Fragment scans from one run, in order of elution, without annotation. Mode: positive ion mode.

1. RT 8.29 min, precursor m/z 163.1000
(72.9374, 250)
(90.9475, 44)
(95.0857, 30)
(105.0337, 70)
(112.9667, 35)
(113.9636, 681)
(122.0710, 101)
(131.9741, 212)
(136.0862, 30)
(140.9723, 35)
(163.0977, 1000)

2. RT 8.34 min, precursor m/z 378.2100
(72.9374, 53)
(333.1509, 136)
(335.1665, 530)
(336.1696, 52)
(337.1822, 1000)
(338.1861, 126)
(353.1795, 51)
(355.1931, 758)
(356.1973, 121)
(378.2085, 66)

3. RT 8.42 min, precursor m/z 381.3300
(76.0853, 55)
(98.9455, 64)
(127.8285, 63)
(129.0476, 269)
(130.0492, 66)
(140.9951, 67)
(145.0431, 133)
(174.9902, 97)
(187.0058, 89)
(191.0012, 108)
(205.0168, 74)
(340.1855, 111)
(341.1782, 90)
(381.3317, 1000)

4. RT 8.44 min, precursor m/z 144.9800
(62.9295, 211)
(103.9556, 135)
(121.9662, 1000)
(144.9821, 49)

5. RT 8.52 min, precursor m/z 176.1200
(75.1085, 52)
(134.0711, 78)
(135.0442, 96)
(135.0548, 63)
(135.9257, 120)
(136.0867, 56)
(153.9373, 137)
(176.1180, 1000)

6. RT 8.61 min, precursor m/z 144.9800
(62.9294, 215)
(103.9555, 134)
(121.9661, 1000)
(144.9821, 42)

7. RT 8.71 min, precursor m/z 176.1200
(96.0609, 47)
(96.0679, 53)
(136.0869, 78)
(136.0991, 46)
(137.0634, 60)
(148.0870, 89)
(153.9369, 111)
(159.0672, 66)
(176.1180, 1000)

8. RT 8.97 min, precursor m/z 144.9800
(62.9294, 199)
(103.9556, 129)
(121.9661, 1000)
(144.9821, 53)

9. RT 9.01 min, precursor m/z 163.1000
(72.9374, 233)
(90.9477, 113)
(113.9637, 667)
(122.0712, 105)
(123.0791, 53)
(131.9742, 260)
(163.0977, 1000)

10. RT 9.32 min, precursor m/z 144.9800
(62.9295, 186)
(103.9556, 143)
(121.9662, 1000)
(144.9822, 53)

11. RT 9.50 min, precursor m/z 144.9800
(62.9295, 167)
(103.9556, 119)
(121.9662, 1000)
(144.9824, 52)

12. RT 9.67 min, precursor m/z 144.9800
(62.9295, 207)
(103.9556, 125)
(121.9662, 1000)
(144.9823, 56)

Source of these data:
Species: Rattus norvegicus
Instrument: Q Exactive
Sample: extract: 50% MeOH; setting: site MI; material: cecum; method: C18 reverse phase, positive mode, Q Exactive
Study: CMI - SEED - Cecum Metabolomics
Accession: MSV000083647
